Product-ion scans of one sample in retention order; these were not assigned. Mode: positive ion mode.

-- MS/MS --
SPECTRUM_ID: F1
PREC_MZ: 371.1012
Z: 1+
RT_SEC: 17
  m/z 355.069, int 100
  m/z 143.031, int 20
  m/z 191.021, int 18
  m/z 127.879, int 16
  m/z 127.903, int 16
  m/z 191.096, int 15
  m/z 191.180, int 14
  m/z 191.138, int 14
  m/z 191.212, int 14
  m/z 307.676, int 13

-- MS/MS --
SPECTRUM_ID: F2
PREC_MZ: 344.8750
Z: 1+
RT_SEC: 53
  m/z 214.917, int 100
  m/z 190.997, int 17
  m/z 232.928, int 12
  m/z 214.056, int 11
  m/z 190.966, int 10
  m/z 276.024, int 6
  m/z 191.056, int 5
  m/z 344.875, int 5
  m/z 191.036, int 5
  m/z 191.768, int 4

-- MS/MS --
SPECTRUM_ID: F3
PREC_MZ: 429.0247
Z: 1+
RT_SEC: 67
  m/z 236.998, int 100
  m/z 341.017, int 21
  m/z 359.028, int 16
  m/z 318.922, int 15
  m/z 127.829, int 8
  m/z 343.225, int 7
  m/z 262.782, int 7
  m/z 191.187, int 7
  m/z 143.031, int 7
  m/z 190.983, int 7

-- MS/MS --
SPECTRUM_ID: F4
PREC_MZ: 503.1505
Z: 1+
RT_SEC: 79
  m/z 322.076, int 100
  m/z 304.066, int 16
  m/z 182.081, int 16
  m/z 467.179, int 9
  m/z 299.062, int 8
  m/z 321.080, int 7
  m/z 281.050, int 7
  m/z 191.110, int 7
  m/z 286.056, int 6
  m/z 276.070, int 6

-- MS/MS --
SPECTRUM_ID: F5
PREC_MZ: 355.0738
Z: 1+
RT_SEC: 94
  m/z 285.009, int 100
  m/z 223.032, int 80
  m/z 266.999, int 30
  m/z 191.089, int 17
  m/z 127.896, int 17
  m/z 343.240, int 16
  m/z 191.113, int 16
  m/z 191.775, int 15
  m/z 191.041, int 15
  m/z 191.154, int 15

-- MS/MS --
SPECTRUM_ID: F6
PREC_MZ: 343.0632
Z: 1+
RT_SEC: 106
  m/z 167.031, int 100
  m/z 199.021, int 40
  m/z 190.995, int 5
  m/z 143.029, int 5
  m/z 262.787, int 5
  m/z 181.010, int 5
  m/z 191.053, int 5
  m/z 127.919, int 5
  m/z 307.669, int 4
  m/z 190.963, int 4

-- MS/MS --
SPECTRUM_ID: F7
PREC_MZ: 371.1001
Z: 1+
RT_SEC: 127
  m/z 355.069, int 100
  m/z 353.178, int 32
  m/z 173.058, int 20
  m/z 191.052, int 17
  m/z 191.129, int 17
  m/z 343.223, int 16
  m/z 143.023, int 16
  m/z 262.782, int 15
  m/z 190.993, int 15
  m/z 190.956, int 14

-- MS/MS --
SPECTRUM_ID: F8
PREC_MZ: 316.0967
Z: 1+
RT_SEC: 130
  m/z 203.048, int 100
  m/z 213.069, int 16
  m/z 191.050, int 7
  m/z 143.030, int 7
  m/z 190.974, int 6
  m/z 191.146, int 6
  m/z 262.791, int 6
  m/z 307.674, int 5
  m/z 127.914, int 5
  m/z 127.843, int 5

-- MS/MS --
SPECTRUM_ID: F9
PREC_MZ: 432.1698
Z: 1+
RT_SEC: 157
  m/z 230.095, int 100
  m/z 186.105, int 45
  m/z 388.179, int 28
  m/z 190.899, int 21
  m/z 190.978, int 20
  m/z 191.086, int 17
  m/z 191.768, int 14
  m/z 127.858, int 14
  m/z 262.796, int 14
  m/z 315.689, int 13

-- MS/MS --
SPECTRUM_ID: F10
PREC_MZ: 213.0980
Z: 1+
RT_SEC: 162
  m/z 185.103, int 100
  m/z 143.035, int 13
  m/z 191.769, int 12
  m/z 190.933, int 12
  m/z 191.055, int 11
  m/z 190.992, int 11
  m/z 127.834, int 9
  m/z 190.916, int 8
  m/z 191.133, int 8
  m/z 127.866, int 8

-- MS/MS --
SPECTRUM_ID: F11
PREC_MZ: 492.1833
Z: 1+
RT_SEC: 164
  m/z 407.155, int 100
  m/z 467.176, int 17
  m/z 260.103, int 17
  m/z 389.144, int 13
  m/z 190.909, int 11
  m/z 191.101, int 9
  m/z 262.786, int 9
  m/z 127.872, int 9
  m/z 190.992, int 9
  m/z 480.809, int 8

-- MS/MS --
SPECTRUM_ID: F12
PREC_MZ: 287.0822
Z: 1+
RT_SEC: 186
  m/z 177.067, int 100
  m/z 184.042, int 12
  m/z 191.105, int 8
  m/z 191.773, int 7
  m/z 191.017, int 6
  m/z 143.038, int 6
  m/z 70.921, int 6
  m/z 127.825, int 6
  m/z 190.942, int 6
  m/z 191.058, int 6

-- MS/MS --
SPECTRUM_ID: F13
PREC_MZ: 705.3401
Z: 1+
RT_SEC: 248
  m/z 559.271, int 100
  m/z 444.245, int 90
  m/z 426.234, int 40
  m/z 541.261, int 39
  m/z 672.725, int 33
  m/z 375.186, int 32
  m/z 572.113, int 32
  m/z 687.329, int 30
  m/z 467.170, int 29
  m/z 313.150, int 27

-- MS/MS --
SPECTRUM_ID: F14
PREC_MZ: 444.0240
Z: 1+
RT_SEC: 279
  m/z 427.021, int 100
  m/z 383.031, int 52
  m/z 429.088, int 27
  m/z 401.041, int 27
  m/z 269.185, int 7
  m/z 190.883, int 7
  m/z 190.960, int 7
  m/z 262.798, int 5
  m/z 127.846, int 5
  m/z 127.870, int 5

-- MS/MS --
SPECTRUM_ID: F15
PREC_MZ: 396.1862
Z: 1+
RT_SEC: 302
  m/z 361.149, int 100
  m/z 265.118, int 42
  m/z 379.134, int 37
  m/z 190.936, int 21
  m/z 343.239, int 19
  m/z 143.029, int 18
  m/z 127.878, int 17
  m/z 262.793, int 17
  m/z 191.128, int 16
  m/z 343.136, int 16

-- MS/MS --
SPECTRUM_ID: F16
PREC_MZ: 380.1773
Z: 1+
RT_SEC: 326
  m/z 215.102, int 100
  m/z 187.107, int 69
  m/z 166.086, int 13
  m/z 262.790, int 13
  m/z 190.890, int 13
  m/z 191.771, int 13
  m/z 127.865, int 12
  m/z 143.036, int 12
  m/z 191.096, int 11
  m/z 343.233, int 11

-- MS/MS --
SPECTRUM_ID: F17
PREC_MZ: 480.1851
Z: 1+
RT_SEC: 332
  m/z 203.070, int 100
  m/z 304.154, int 89
  m/z 379.102, int 25
  m/z 467.178, int 13
  m/z 190.967, int 8
  m/z 221.079, int 7
  m/z 143.035, int 6
  m/z 191.769, int 6
  m/z 262.787, int 6
  m/z 304.116, int 6

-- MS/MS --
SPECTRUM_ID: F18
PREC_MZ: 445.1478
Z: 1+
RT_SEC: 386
  m/z 269.115, int 100
  m/z 429.088, int 51
  m/z 427.128, int 24
  m/z 143.020, int 14
  m/z 190.864, int 13
  m/z 343.239, int 12
  m/z 190.981, int 12
  m/z 127.826, int 12
  m/z 262.794, int 11
  m/z 156.965, int 10

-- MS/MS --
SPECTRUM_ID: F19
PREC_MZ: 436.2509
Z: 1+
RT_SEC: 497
  m/z 311.139, int 100
  m/z 353.178, int 12
  m/z 343.241, int 9
  m/z 173.059, int 9
  m/z 191.084, int 9
  m/z 190.874, int 8
  m/z 191.008, int 8
  m/z 262.795, int 8
  m/z 127.829, int 7
  m/z 190.906, int 7

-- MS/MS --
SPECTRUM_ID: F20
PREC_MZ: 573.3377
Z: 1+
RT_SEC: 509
  m/z 257.226, int 100
  m/z 467.174, int 32
  m/z 433.258, int 31
  m/z 343.231, int 16
  m/z 191.037, int 15
  m/z 262.785, int 14
  m/z 555.330, int 13
  m/z 156.981, int 12
  m/z 190.902, int 12
  m/z 190.825, int 12

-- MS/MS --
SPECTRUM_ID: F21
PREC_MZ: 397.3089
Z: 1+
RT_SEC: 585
  m/z 335.219, int 100
  m/z 379.314, int 16
  m/z 353.158, int 9
  m/z 190.894, int 9
  m/z 190.816, int 8
  m/z 262.803, int 6
  m/z 190.794, int 6
  m/z 173.047, int 6
  m/z 127.827, int 5
  m/z 127.860, int 5

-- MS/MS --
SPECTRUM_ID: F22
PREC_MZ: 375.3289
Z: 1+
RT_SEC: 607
  m/z 313.237, int 100
  m/z 211.205, int 22
  m/z 343.232, int 6
  m/z 190.894, int 6
  m/z 143.031, int 6
  m/z 190.972, int 5
  m/z 262.787, int 5
  m/z 190.834, int 5
  m/z 190.800, int 5
  m/z 341.677, int 4

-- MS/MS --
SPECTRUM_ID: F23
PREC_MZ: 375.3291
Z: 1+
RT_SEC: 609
  m/z 313.237, int 100
  m/z 211.205, int 23
  m/z 353.184, int 10
  m/z 173.060, int 8
  m/z 343.241, int 6
  m/z 190.904, int 6
  m/z 190.796, int 5
  m/z 262.793, int 5
  m/z 143.025, int 5
  m/z 190.944, int 4

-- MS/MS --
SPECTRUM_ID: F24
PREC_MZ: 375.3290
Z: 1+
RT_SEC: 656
  m/z 313.237, int 100
  m/z 211.205, int 34
  m/z 262.809, int 15
  m/z 190.803, int 14
  m/z 190.775, int 14
  m/z 190.844, int 14
  m/z 343.261, int 14
  m/z 341.663, int 13
  m/z 190.866, int 12
  m/z 143.024, int 12

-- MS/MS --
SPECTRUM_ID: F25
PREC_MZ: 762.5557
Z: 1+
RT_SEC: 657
  m/z 745.530, int 100
  m/z 467.200, int 37
  m/z 572.119, int 35
  m/z 672.763, int 27
  m/z 262.802, int 16
  m/z 343.249, int 11
  m/z 348.905, int 11
  m/z 683.840, int 10
  m/z 474.898, int 10
  m/z 307.673, int 9

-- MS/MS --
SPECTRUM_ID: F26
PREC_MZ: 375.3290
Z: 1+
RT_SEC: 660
  m/z 313.237, int 100
  m/z 211.206, int 21
  m/z 343.254, int 15
  m/z 190.776, int 14
  m/z 190.835, int 14
  m/z 341.661, int 12
  m/z 262.805, int 10
  m/z 348.917, int 10
  m/z 190.872, int 10
  m/z 127.826, int 10

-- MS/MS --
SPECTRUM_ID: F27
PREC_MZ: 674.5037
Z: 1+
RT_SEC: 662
  m/z 657.477, int 100
  m/z 572.110, int 26
  m/z 672.776, int 24
  m/z 467.205, int 22
  m/z 190.869, int 12
  m/z 343.253, int 11
  m/z 190.809, int 11
  m/z 190.848, int 10
  m/z 262.804, int 10
  m/z 190.944, int 10

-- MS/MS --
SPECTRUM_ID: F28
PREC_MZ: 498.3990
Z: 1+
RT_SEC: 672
  m/z 481.372, int 100
  m/z 467.213, int 25
  m/z 262.809, int 15
  m/z 343.260, int 13
  m/z 474.921, int 11
  m/z 190.983, int 11
  m/z 190.786, int 11
  m/z 190.864, int 10
  m/z 307.718, int 10
  m/z 190.902, int 9

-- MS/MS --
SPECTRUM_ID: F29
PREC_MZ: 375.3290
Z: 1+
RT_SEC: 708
  m/z 313.237, int 100
  m/z 211.206, int 25
  m/z 190.769, int 21
  m/z 143.035, int 18
  m/z 190.824, int 17
  m/z 190.914, int 17
  m/z 343.235, int 16
  m/z 262.789, int 16
  m/z 190.935, int 14
  m/z 191.770, int 13

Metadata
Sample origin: Homo sapiens
MS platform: LTQ Orbitrap
Sample: treatment: blueberry (Vaccinium corymbosum) supplement; material: urine; time: 48 h; method: positive ionization, DDA, LTQ Orbitrap
Title: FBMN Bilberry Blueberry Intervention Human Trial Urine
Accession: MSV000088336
